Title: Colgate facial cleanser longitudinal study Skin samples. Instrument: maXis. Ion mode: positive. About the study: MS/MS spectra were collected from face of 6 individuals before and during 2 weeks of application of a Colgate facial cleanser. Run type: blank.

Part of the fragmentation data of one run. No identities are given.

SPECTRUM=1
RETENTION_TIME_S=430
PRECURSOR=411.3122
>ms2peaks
155.1035, 0.238 / 211.0856, 0.548 / 231.2011, 0.667 / 253.1907, 0.977 / 303.1073, 0.524 /
305.2507, 0.536 / 310.2294, 0.274 / 315.2114, 0.619 / 321.2145, 0.583 / 351.2772, 0.750 /
373.2269, 0.417 / 391.3259, 0.429 / 394.3449, 0.655 / 406.3416, 0.298 / 409.3379, 1.000

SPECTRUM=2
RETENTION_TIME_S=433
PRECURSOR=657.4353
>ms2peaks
85.0636, 0.500 / 155.1418, 0.530 / 159.0825, 0.359 / 170.1181, 0.354 / 175.1538, 0.364 /
259.1707, 0.364 / 265.1431, 0.348 / 288.1910, 0.475 / 325.1251, 0.354 / 427.3327, 0.354 /
451.3264, 1.000 / 469.3356, 0.348 / 470.3267, 0.449 / 623.4530, 0.409 / 639.4190, 0.429 /
653.4113, 0.354 / 655.4468, 0.642 / 657.4394, 0.485

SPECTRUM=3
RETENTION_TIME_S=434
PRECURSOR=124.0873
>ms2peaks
123.9647, 0.206 / 124.0869, 1.000

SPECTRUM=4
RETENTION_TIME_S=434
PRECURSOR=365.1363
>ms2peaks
148.0655, 0.102 / 233.1634, 0.083 / 252.0900, 0.048 / 307.2564, 0.037 / 349.2321, 0.041 /
363.1807, 0.076 / 363.2360, 0.118 / 365.1374, 1.000

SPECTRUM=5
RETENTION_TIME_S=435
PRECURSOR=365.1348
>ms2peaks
123.1186, 0.080 / 186.1382, 0.075 / 239.1235, 0.112 / 253.1748, 0.046 / 263.1940, 0.068 /
265.1910, 0.065 / 301.3082, 0.029 / 305.1118, 0.055 / 319.2552, 0.062 / 347.0177, 0.100 /
362.2827, 0.082 / 363.2060, 0.099 / 363.2482, 0.075 / 365.1361, 1.000

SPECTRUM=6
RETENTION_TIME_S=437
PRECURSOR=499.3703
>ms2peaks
95.0450, 0.041 / 113.1271, 0.074 / 128.0838, 0.068 / 150.1335, 0.059 / 153.1599, 0.049 /
175.1042, 0.047 / 187.1407, 0.040 / 203.0961, 0.047 / 207.1070, 0.041 / 213.1503, 0.057 /
243.1255, 0.040 / 293.1776, 0.052 / 400.2912, 0.043 / 421.2897, 0.051 / 483.3686, 0.050 /
497.2807, 0.064 / 497.3560, 0.182 / 499.3734, 1.000

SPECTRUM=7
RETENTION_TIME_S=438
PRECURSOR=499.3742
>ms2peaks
107.0834, 0.050 / 154.0926, 0.049 / 195.0909, 0.043 / 225.1039, 0.039 / 231.2062, 0.042 /
245.1314, 0.053 / 275.1972, 0.044 / 287.1483, 0.046 / 297.2467, 0.039 / 307.1857, 0.037 /
347.2415, 0.049 / 479.3373, 0.039 / 481.3727, 0.039 / 496.2773, 0.041 / 496.3268, 0.045 /
497.2646, 0.054 / 497.3530, 0.216 / 499.3777, 1.000

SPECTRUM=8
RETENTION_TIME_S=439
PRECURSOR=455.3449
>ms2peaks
95.0498, 0.158 / 111.0754, 0.126 / 123.0412, 0.138 / 123.1301, 0.183 / 126.0903, 0.171 /
133.1047, 0.141 / 231.1156, 0.131 / 251.0754, 0.121 / 271.2780, 0.176 / 282.0991, 0.123 /
317.2344, 0.128 / 320.1843, 0.138 / 380.8792, 0.121 / 413.3676, 0.131 / 423.3569, 0.151 /
437.2542, 0.146 / 453.3336, 1.000 / 455.3383, 0.696

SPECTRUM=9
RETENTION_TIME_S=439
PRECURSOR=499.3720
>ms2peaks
95.0828, 0.046 / 182.1220, 0.042 / 183.1008, 0.041 / 184.0692, 0.042 / 218.1990, 0.045 /
225.1152, 0.044 / 239.1691, 0.046 / 308.1765, 0.041 / 329.2302, 0.050 / 335.1499, 0.051 /
355.2697, 0.048 / 437.3321, 0.047 / 441.2085, 0.056 / 481.3370, 0.051 / 483.3421, 0.043 /
496.2494, 0.044 / 497.3492, 0.183 / 499.3720, 1.000

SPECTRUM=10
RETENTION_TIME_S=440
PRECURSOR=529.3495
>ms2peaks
99.0412, 0.062 / 163.1455, 0.078 / 169.0833, 0.075 / 191.1721, 0.079 / 201.0879, 0.080 /
209.1612, 0.062 / 233.1174, 0.121 / 277.1885, 0.060 / 319.2201, 0.092 / 320.2299, 0.099 /
389.2570, 0.063 / 437.3362, 0.063 / 470.3704, 0.063 / 484.3492, 0.063 / 497.2682, 0.060 /
527.3404, 0.109 / 527.3725, 0.167 / 529.3483, 1.000

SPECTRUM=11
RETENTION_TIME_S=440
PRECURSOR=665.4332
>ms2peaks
161.1380, 0.162 / 171.1067, 0.147 / 189.1244, 0.141 / 189.1703, 0.154 / 192.1120, 0.151 /
225.1838, 0.200 / 230.1454, 0.154 / 253.1836, 0.139 / 257.1631, 0.136 / 335.2393, 0.164 /
337.1089, 0.183 / 441.3415, 0.181 / 493.3422, 0.136 / 647.4468, 0.177 / 662.4354, 0.190 /
663.4089, 0.373 / 663.4545, 0.693 / 665.4425, 1.000

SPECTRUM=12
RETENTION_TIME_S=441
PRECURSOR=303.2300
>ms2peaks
109.0992, 0.112 / 121.0972, 0.103 / 125.1298, 0.147 / 149.1246, 0.116 / 189.1463, 0.068 /
214.1808, 0.043 / 237.2173, 0.141 / 238.2274, 0.060 / 255.1285, 0.141 / 258.0538, 0.085 /
259.2443, 0.326 / 259.9955, 0.048 / 260.2849, 0.043 / 283.2554, 0.244 / 284.2687, 0.490 /
287.2385, 0.091 / 301.2220, 0.169 / 303.2261, 1.000

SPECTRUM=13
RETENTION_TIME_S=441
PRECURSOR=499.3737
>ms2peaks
93.0682, 0.103 / 179.0906, 0.080 / 189.1613, 0.165 / 191.0649, 0.070 / 200.1503, 0.067 /
201.1751, 0.073 / 237.1595, 0.070 / 245.1375, 0.077 / 255.2163, 0.075 / 259.1995, 0.081 /
261.1556, 0.096 / 316.2219, 0.081 / 443.3698, 0.077 / 455.3186, 0.081 / 465.3904, 0.068 /
481.3824, 0.078 / 497.3566, 0.440 / 499.3732, 1.000

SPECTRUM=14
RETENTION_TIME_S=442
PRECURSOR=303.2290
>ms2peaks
159.1655, 0.130 / 207.1345, 0.094 / 301.1793, 0.043 / 303.2253, 1.000

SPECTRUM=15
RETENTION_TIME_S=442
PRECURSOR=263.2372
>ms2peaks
95.0911, 0.194 / 96.0897, 1.000 / 109.0992, 0.734 / 135.1173, 0.398 / 147.1155, 0.367 /
179.1217, 0.490 / 207.1776, 0.449 / 222.0977, 0.520 / 245.1610, 0.530 / 245.2230, 0.459 /
246.2480, 0.520 / 261.2230, 0.826

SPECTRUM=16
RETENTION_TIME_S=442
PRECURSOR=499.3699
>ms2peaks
96.0816, 0.155 / 105.0656, 0.084 / 111.0439, 0.104 / 115.0421, 0.084 / 121.1030, 0.091 /
139.0733, 0.082 / 167.0696, 0.094 / 189.1250, 0.156 / 193.0740, 0.085 / 197.0809, 0.127 /
201.1607, 0.177 / 245.1346, 0.084 / 251.1631, 0.085 / 291.1861, 0.113 / 331.2589, 0.088 /
483.3434, 0.121 / 497.3524, 0.384 / 499.3701, 1.000

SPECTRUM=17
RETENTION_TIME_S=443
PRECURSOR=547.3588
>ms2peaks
81.0274, 0.180 / 113.0575, 0.198 / 151.1081, 0.154 / 161.0966, 0.213 / 167.1051, 0.190 /
173.1338, 0.294 / 196.0097, 0.195 / 209.1099, 0.165 / 229.1545, 0.165 / 233.0791, 0.175 /
233.1211, 0.180 / 275.1634, 0.251 / 485.3602, 0.210 / 510.3785, 0.195 / 527.3737, 0.203 /
545.3469, 1.000 / 545.4043, 0.327 / 547.3592, 0.734

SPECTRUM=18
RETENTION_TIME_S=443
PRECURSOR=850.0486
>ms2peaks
165.0904, 0.065 / 173.9933, 0.067 / 183.0760, 0.050 / 184.0766, 0.058 / 276.9812, 0.053 /
293.2062, 0.058 / 320.1925, 0.051 / 339.9485, 0.053 / 496.3384, 0.066 / 506.3528, 0.059 /
543.9536, 0.067 / 583.9785, 0.059 / 675.9959, 0.078 / 808.0023, 1.000 / 808.9980, 0.076 /
847.5528, 0.114 / 848.5196, 0.076 / 850.0584, 0.198

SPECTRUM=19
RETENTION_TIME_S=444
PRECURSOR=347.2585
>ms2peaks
95.0449, 0.132 / 95.0889, 0.130 / 121.0942, 0.103 / 151.0976, 0.138 / 161.1351, 0.023 /
185.0744, 0.105 / 189.1680, 0.140 / 191.1794, 0.113 / 221.1605, 0.109 / 293.2228, 0.124 /
303.2307, 0.126 / 305.2486, 0.097 / 306.2578, 0.097 / 311.2687, 0.060 / 328.2768, 0.085 /
345.2322, 0.091 / 345.2798, 0.179 / 347.2567, 1.000

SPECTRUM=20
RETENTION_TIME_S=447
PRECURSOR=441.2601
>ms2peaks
121.1000, 0.087 / 149.0962, 0.113 / 160.1181, 0.094 / 167.1061, 0.091 / 185.0870, 0.115 /
191.0929, 0.087 / 191.1428, 0.118 / 231.2100, 0.091 / 249.2535, 0.079 / 265.2420, 0.079 /
281.2452, 0.156 / 289.1757, 0.149 / 304.2345, 0.121 / 377.3131, 0.090 / 425.3141, 0.087 /
425.3471, 0.115 / 439.3579, 0.110 / 441.2590, 1.000

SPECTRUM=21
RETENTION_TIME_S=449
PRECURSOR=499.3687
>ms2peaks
87.0626, 0.123 / 99.0795, 0.115 / 163.1418, 0.106 / 179.1375, 0.130 / 197.0776, 0.101 /
207.1409, 0.088 / 216.1882, 0.118 / 225.1159, 0.137 / 227.1250, 0.265 / 247.1709, 0.098 /
351.2566, 0.112 / 431.3536, 0.091 / 433.3674, 0.091 / 481.3395, 0.181 / 481.3887, 0.103 /
482.3887, 0.218 / 497.3601, 0.410 / 499.3696, 1.000

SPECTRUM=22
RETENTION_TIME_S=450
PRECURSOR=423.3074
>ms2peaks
95.0502, 0.123 / 111.0865, 0.088 / 133.0862, 0.102 / 165.0952, 0.180 / 177.1666, 0.135 /
187.1492, 0.102 / 191.0755, 0.131 / 191.1876, 0.133 / 209.1213, 0.146 / 239.2362, 0.086 /
281.2095, 0.109 / 289.1904, 0.064 / 334.2341, 0.080 / 337.1987, 0.078 / 369.3054, 0.094 /
389.2284, 0.133 / 421.3274, 0.104 / 423.3123, 1.000

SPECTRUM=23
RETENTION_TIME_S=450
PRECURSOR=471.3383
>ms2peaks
95.0843, 0.096 / 96.0906, 0.118 / 111.0770, 0.084 / 155.0651, 0.078 / 173.1386, 0.093 /
178.9993, 0.100 / 181.0807, 0.097 / 181.1496, 0.099 / 183.1383, 0.103 / 249.1650, 0.079 /
255.1575, 0.121 / 259.1631, 0.085 / 273.2306, 0.115 / 275.2799, 0.150 / 311.2552, 0.087 /
425.3549, 0.088 / 469.3264, 0.271 / 471.3355, 1.000

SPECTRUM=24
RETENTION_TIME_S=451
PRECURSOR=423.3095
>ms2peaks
109.1027, 0.090 / 135.0753, 0.044 / 150.0659, 0.054 / 151.1135, 0.052 / 169.9673, 0.093 /
175.1439, 0.054 / 181.0858, 0.094 / 233.2257, 0.049 / 251.2420, 0.052 / 367.2905, 0.067 /
387.2233, 0.084 / 387.3024, 0.066 / 406.3264, 0.075 / 406.3520, 0.085 / 421.2263, 0.045 /
421.2881, 0.126 / 421.3618, 0.106 / 423.3055, 1.000

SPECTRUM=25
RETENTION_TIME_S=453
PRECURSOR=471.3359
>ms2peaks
95.0826, 0.069 / 123.1190, 0.066 / 125.0981, 0.060 / 183.0984, 0.084 / 195.0911, 0.059 /
215.0191, 0.056 / 238.1785, 0.072 / 261.2304, 0.089 / 279.2320, 0.060 / 287.1706, 0.055 /
308.2952, 0.052 / 309.1637, 0.076 / 433.3243, 0.064 / 451.3393, 0.053 / 453.3468, 0.079 /
468.3188, 0.057 / 469.3475, 0.183 / 471.3414, 1.000

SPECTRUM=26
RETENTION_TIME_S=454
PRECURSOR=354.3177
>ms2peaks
117.0209, 0.145 / 117.0787, 0.203 / 121.0858, 0.159 / 125.0983, 0.100 / 127.0882, 0.136 /
157.1055, 0.217 / 185.1492, 0.176 / 219.1670, 0.106 / 235.1335, 0.125 / 254.2810, 0.097 /
271.2350, 0.136 / 313.2969, 0.267 / 319.2326, 0.156 / 321.3064, 0.131 / 331.3005, 1.000 /
332.3027, 0.192 / 337.3130, 0.111 / 349.3052, 0.106

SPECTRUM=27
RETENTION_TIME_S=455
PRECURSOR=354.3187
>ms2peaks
95.0177, 0.200 / 95.0834, 0.138 / 117.0708, 0.184 / 172.0912, 0.107 / 183.0595, 0.122 /
197.1506, 0.117 / 199.1701, 0.104 / 253.2880, 0.140 / 264.2326, 0.135 / 293.2938, 0.143 /
313.3011, 0.125 / 314.2965, 0.114 / 331.3005, 0.587 / 332.2992, 0.161 / 333.1821, 0.104 /
350.3158, 0.158 / 352.2196, 0.169 / 354.3159, 1.000

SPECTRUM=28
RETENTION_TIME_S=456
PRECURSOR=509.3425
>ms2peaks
97.0645, 0.163 / 101.0606, 0.153 / 151.0715, 0.163 / 162.1376, 0.167 / 177.1627, 0.180 /
183.0243, 0.149 / 195.1035, 0.153 / 209.1140, 0.260 / 233.2177, 0.153 / 251.1275, 0.149 /
283.2643, 0.203 / 299.2625, 0.155 / 313.1906, 0.146 / 355.2851, 0.144 / 411.3962, 0.151 /
507.3268, 0.163 / 507.3834, 0.249 / 509.3456, 1.000

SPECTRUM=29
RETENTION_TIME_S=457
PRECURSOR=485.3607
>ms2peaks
121.0699, 0.225 / 150.1317, 0.246 / 207.1550, 0.288 / 218.1922, 0.235 / 233.1530, 0.232 /
261.1835, 0.270 / 313.2710, 0.456 / 318.2580, 0.274 / 321.1821, 0.221 / 333.2370, 0.277 /
373.1899, 0.246 / 423.3220, 0.361 / 425.3442, 0.512 / 426.3322, 0.221 / 470.3510, 0.361 /
482.3635, 0.330 / 483.3572, 0.547 / 485.3556, 1.000

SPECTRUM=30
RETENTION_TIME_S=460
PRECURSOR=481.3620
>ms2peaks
95.0854, 0.073 / 99.0432, 0.064 / 125.0613, 0.073 / 140.0754, 0.101 / 143.0681, 0.068 /
177.1256, 0.072 / 180.1032, 0.063 / 181.0853, 0.068 / 193.1618, 0.062 / 209.1237, 0.119 /
325.2761, 0.068 / 355.3266, 0.076 / 461.3176, 0.081 / 467.3736, 0.070 / 479.3112, 0.130 /
479.3441, 0.153 / 479.4084, 0.107 / 481.3657, 1.000
